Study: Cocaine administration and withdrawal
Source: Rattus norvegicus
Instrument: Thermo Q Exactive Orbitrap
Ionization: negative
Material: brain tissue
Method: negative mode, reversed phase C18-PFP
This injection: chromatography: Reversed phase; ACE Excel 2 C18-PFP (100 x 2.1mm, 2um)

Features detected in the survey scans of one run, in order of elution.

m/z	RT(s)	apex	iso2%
500.3	82	5.6e3	-
656.3	82	3.8e4	6
273.2	82	1.5e4	-
370.2	82	1.5e4	-
491.2	82	1.3e4	-
329.1	83	8.5e3	-
344.2	83	3.7e4	6
883.8	83	1.4e4	-
515.2	83	7.7e3	-
841.0	83	7.3e3	-
545.2	83	6.2e3	-
224.1	84	3.9e4	-
399.1	84	2.2e4	-
503.0	84	1.8e4	-
148.1	84	8.5e3	-
379.2	84	7.5e3	-
957.7	84	7.3e3	-
930.6	84	6.3e3	-
266.1	84	4.0e4	-
401.3	84	3.5e4	6
188.0	84	3.4e4	-
661.9	84	2.2e4	-
116.0	84	1.8e4	-
581.3	84	6.6e3	-
556.4	85	2.8e4	-
274.2	85	2.6e4	-
982.5	85	2.0e4	-
358.2	85	1.2e4	-
629.2	85	7.3e3	-
521.4	85	1.7e4	-
352.2	85	1.4e4	-
194.0	86	4.0e4	8
481.0	86	1.7e4	-
237.2	86	1.3e4	-
386.1	86	2.9e4	-
155.1	86	1.7e4	-
149.0	86	1.5e4	-
344.1	86	1.2e4	-
289.0	86	1.2e4	-
587.9	86	7.9e3	20
341.2	86	6.5e3	-
178.1	86	6.3e3	-
384.3	86	5.7e3	-
329.1	86	2.1e4	-
370.2	86	8.3e3	-
174.1	86	8.3e3	-
376.5	86	7.4e3	-
176.1	86	7.3e3	-
200.1	86	6.5e3	-
281.2	86	5.9e3	-
423.0	87	4.0e4	7
374.1	87	2.6e4	-
404.2	87	9.3e3	-
462.3	87	7.1e3	-
381.2	87	3.2e4	-
585.9	87	2.5e4	-
461.3	87	1.1e4	-
554.9	87	8.7e3	-
310.0	88	3.6e4	12
561.0	88	1.9e4	-
251.1	88	8.7e3	-
252.1	88	7.2e3	-
563.0	88	6.2e3	-
723.0	88	5.6e3	-
380.2	88	4.1e4	-
116.1	88	1.5e4	-
528.9	88	1.3e4	-
146.1	88	1.2e4	-
88.0	88	7.7e3	-
435.2	88	6.1e3	-
302.1	88	6.1e3	-
140.1	88	5.9e3	-
476.1	88	1.6e4	-
422.2	88	9.7e3	-
622.1	88	7.0e3	-
316.1	88	5.6e3	-
257.1	89	2.7e4	-
160.1	89	1.6e4	-
290.1	89	1.6e4	-
389.1	89	8.4e3	-
543.2	89	6.2e3	-
769.1	89	1.0e4	-
400.1	89	9.3e3	-
201.2	89	6.4e3	-
399.2	89	6.1e3	-
224.1	90	1.9e4	-
453.2	90	1.7e4	15
272.2	90	1.3e4	-
383.4	90	6.4e3	-
394.2	90	6.4e3	-
482.1	90	6.0e3	-
236.1	90	4.0e4	13
494.9	90	1.9e4	27
483.9	90	1.5e4	-
473.0	90	5.7e3	-
472.0	90	5.7e3	-
221.2	91	2.8e4	-
243.2	91	2.7e4	-
465.2	91	1.6e4	-
440.2	91	1.4e4	-
